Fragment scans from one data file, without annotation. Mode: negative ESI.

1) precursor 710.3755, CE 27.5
- Large [>30%]: 61.9883
- Medium [5-30%]: 59.0138 487.3425 488.3460

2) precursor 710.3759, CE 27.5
- Large [>30%]: 61.9883

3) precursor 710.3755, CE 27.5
- Large [>30%]: 61.9883

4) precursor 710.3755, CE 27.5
- Large [>30%]: 61.9883

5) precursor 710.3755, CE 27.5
- Large [>30%]: 61.9883

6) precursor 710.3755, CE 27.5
- Large [>30%]: 61.9883

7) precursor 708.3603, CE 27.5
- Large [>30%]: 61.9883
- Medium [5-30%]: 486.3311 487.3427

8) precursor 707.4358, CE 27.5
- Large [>30%]: 211.1338 277.2169
- Medium [5-30%]: 78.9590 152.9957 183.1388 253.0927 278.2203 453.1525
- Small [<5%]: 59.0138 212.1373 225.1129 689.3670

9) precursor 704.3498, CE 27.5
- Large [>30%]: 61.9883

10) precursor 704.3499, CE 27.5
- Large [>30%]: 61.9883

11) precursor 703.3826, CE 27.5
- Large [>30%]: 61.9883 78.9589 171.1018 241.1442 255.2324 277.2165
- Medium [5-30%]: 63.9923 152.9964 207.1036 516.5500

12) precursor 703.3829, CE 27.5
- Large [>30%]: 61.9883 78.9590 81.0521 171.1026 225.1129 255.2335 277.2164 333.3843 468.8734 645.6037

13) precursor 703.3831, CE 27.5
- Large [>30%]: 443.3528 487.3430 505.3538
- Medium [5-30%]: 425.3424 444.3564 475.3424 506.3571 703.3846
- Small [<5%]: 145.0296 441.3390 488.3481

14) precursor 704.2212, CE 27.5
- Large [>30%]: 61.9883

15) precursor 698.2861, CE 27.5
- Large [>30%]: 61.9883

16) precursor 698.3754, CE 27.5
- Large [>30%]: 61.9883
- Medium [5-30%]: 59.0138

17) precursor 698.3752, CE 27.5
- Large [>30%]: 61.9883

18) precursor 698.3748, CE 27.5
- Large [>30%]: 61.9883

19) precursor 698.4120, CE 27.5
- Large [>30%]: 61.9883

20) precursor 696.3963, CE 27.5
- Large [>30%]: 61.9883

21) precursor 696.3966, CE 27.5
- Large [>30%]: 61.9883

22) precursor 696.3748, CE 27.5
- Large [>30%]: 61.9883

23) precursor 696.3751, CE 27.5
- Large [>30%]: 61.9883

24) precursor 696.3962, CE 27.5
- Large [>30%]: 61.9883

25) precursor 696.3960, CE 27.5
- Large [>30%]: 61.9883

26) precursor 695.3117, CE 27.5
- Large [>30%]: 59.0138 695.3093
- Medium [5-30%]: 78.9590

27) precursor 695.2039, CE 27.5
- Large [>30%]: 191.0560
- Medium [5-30%]: 85.0296 283.0249 285.0402 353.0868

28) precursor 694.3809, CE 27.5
- Large [>30%]: 61.9883 472.3511
- Medium [5-30%]: 59.0138 471.3475 473.3240

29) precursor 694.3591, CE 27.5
- Large [>30%]: 61.9883

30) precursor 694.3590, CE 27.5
- Large [>30%]: 61.9883

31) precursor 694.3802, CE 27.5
- Large [>30%]: 61.9883
- Medium [5-30%]: 472.3560

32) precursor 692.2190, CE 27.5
- Large [>30%]: 61.9883
- Medium [5-30%]: 96.9601

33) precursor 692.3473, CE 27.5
- Large [>30%]: 61.9883

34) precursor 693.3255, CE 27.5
- Large [>30%]: 59.0138 61.9883 471.3514
- Medium [5-30%]: 209.1182 211.1339 472.3560 693.3182
- Small [<5%]: 453.3397

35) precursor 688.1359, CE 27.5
- Large [>30%]: 271.0246 299.0194 301.0347 625.1405
- Medium [5-30%]: 135.0297 151.0036 300.0260 462.0797 463.0876 626.1439
- Small [<5%]: 61.9883

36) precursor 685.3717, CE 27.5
- Large [>30%]: 443.3530 475.3428 487.3430
- Medium [5-30%]: 61.9880 425.3435 439.3204 441.3380 457.3336 476.3460 488.3463 685.3735
- Small [<5%]: 197.0215 444.3558 485.3272

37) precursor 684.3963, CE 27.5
- Large [>30%]: 61.9883

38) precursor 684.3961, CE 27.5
- Large [>30%]: 61.9883

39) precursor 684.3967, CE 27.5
- Large [>30%]: 61.9883

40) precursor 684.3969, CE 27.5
- Large [>30%]: 61.9883

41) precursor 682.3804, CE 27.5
- Large [>30%]: 61.9883

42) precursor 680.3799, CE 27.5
- Large [>30%]: 61.9883

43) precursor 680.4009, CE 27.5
- Large [>30%]: 61.9883

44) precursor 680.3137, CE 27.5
- Large [>30%]: 61.9883

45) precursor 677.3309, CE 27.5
- Large [>30%]: 59.0138 78.9589 471.3479
- Medium [5-30%]: 61.9883 96.9696 152.9962 201.1142 209.1178 211.1337 277.2184 295.2281 472.3499 659.3526 669.2399

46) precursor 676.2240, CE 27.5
- Large [>30%]: 61.9883

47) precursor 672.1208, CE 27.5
- Large [>30%]: 125.0245 169.0143 271.0246 300.0273 301.0346 463.0880 609.1246
- Medium [5-30%]: 61.9883 107.0139 145.0298 151.0036 243.0299 255.0299 610.1275

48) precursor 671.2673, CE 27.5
- Large [>30%]: 671.2673
- Medium [5-30%]: 61.9882 78.9592 209.1167 277.2179 279.2323 431.4417

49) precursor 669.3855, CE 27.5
- Large [>30%]: 133.0296 161.0244 669.3881
- Medium [5-30%]: 61.9883 135.0454
- Small [<5%]: 59.0138 162.0277 179.0352

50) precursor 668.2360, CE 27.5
- Large [>30%]: 61.9883
- Medium [5-30%]: 171.1027 277.2172

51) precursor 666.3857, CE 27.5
- Large [>30%]: 61.9883

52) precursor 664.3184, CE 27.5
- Large [>30%]: 61.9883

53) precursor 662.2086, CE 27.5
- Large [>30%]: 61.9883

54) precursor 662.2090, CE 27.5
- Large [>30%]: 61.9883

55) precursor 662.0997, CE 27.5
- Large [>30%]: 125.0245 169.0142 599.1039
- Medium [5-30%]: 107.0140 123.0089 151.0035 227.0346 255.0294 284.0327 285.0397 313.0564 600.1067
- Small [<5%]: 71.0138

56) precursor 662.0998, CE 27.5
- Large [>30%]: 285.0404
- Medium [5-30%]: 151.0036 229.0501 257.0452 286.0434 313.0565 599.1040

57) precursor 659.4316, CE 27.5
- Large [>30%]: 59.0138
- Small [<5%]: 61.9884

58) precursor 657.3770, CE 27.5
- Large [>30%]: 209.1182 211.1339 657.3770
- Medium [5-30%]: 59.0137 61.9883 183.1382 227.1284 253.0924
- Small [<5%]: 235.0824 487.3428

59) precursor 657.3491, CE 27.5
- Large [>30%]: 93.0346 137.0244
- Small [<5%]: 657.3549

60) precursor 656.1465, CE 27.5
- Large [>30%]: 61.9883
- Medium [5-30%]: 283.0249 285.0404 593.1509

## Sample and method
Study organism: Rosa multiflora
MS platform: Q Exactive
Title: Reference metabolome of Rosa multiflora, several tissues, redundant spectra removed
